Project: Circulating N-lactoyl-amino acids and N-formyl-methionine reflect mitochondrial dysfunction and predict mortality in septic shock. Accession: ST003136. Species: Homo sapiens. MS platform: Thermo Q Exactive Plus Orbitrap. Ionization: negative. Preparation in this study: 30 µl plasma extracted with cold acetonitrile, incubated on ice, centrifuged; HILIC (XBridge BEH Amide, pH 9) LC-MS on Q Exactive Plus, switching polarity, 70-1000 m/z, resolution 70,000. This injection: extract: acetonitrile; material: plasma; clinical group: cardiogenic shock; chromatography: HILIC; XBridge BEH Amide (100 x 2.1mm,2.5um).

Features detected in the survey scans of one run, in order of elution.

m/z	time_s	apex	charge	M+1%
96.970	419	4.1e5	-	-
357.029	419	2.6e5	-	-
439.033	419	9.7e4	-	-
351.022	419	9.6e4	-	-
131.035	419	7.8e4	-	-
515.018	419	6.2e4	-	-
725.016	419	5.6e4	-	-
291.247	419	4.2e4	-	-
473.008	419	4.2e4	-	-
149.009	419	3.1e4	-	-
148.033	419	3.0e4	-	-
73.030	420	5.6e5	-	-
190.930	420	1.8e5	-	-
687.068	420	8.6e4	-	-
122.025	420	8.2e4	-	-
117.016	420	7.5e4	-	-
731.032	420	4.7e4	-	-
207.015	420	3.6e4	-	-
75.009	421	2.4e5	-	-
253.032	421	5.3e4	-	-
435.137	421	3.7e4	-	-
163.061	421	3.2e4	-	-
527.074	421	2.9e4	-	-
87.009	423	6.2e5	-	-
191.107	423	2.0e5	-	-
116.929	423	1.8e5	-	-
413.033	423	3.1e4	-	-
342.000	424	5.7e5	1	17
307.151	424	8.6e4	-	-
151.984	424	8.1e4	-	-
313.172	424	5.1e4	-	-
569.054	424	5.0e4	-	-
99.926	424	4.8e4	-	-
553.090	424	4.8e4	-	-
591.037	424	4.7e4	-	-
575.072	424	4.7e4	-	-
73.030	425	5.5e5	-	-
126.017	425	8.8e4	-	-
358.033	425	3.2e4	-	-
96.970	426	5.7e5	-	-
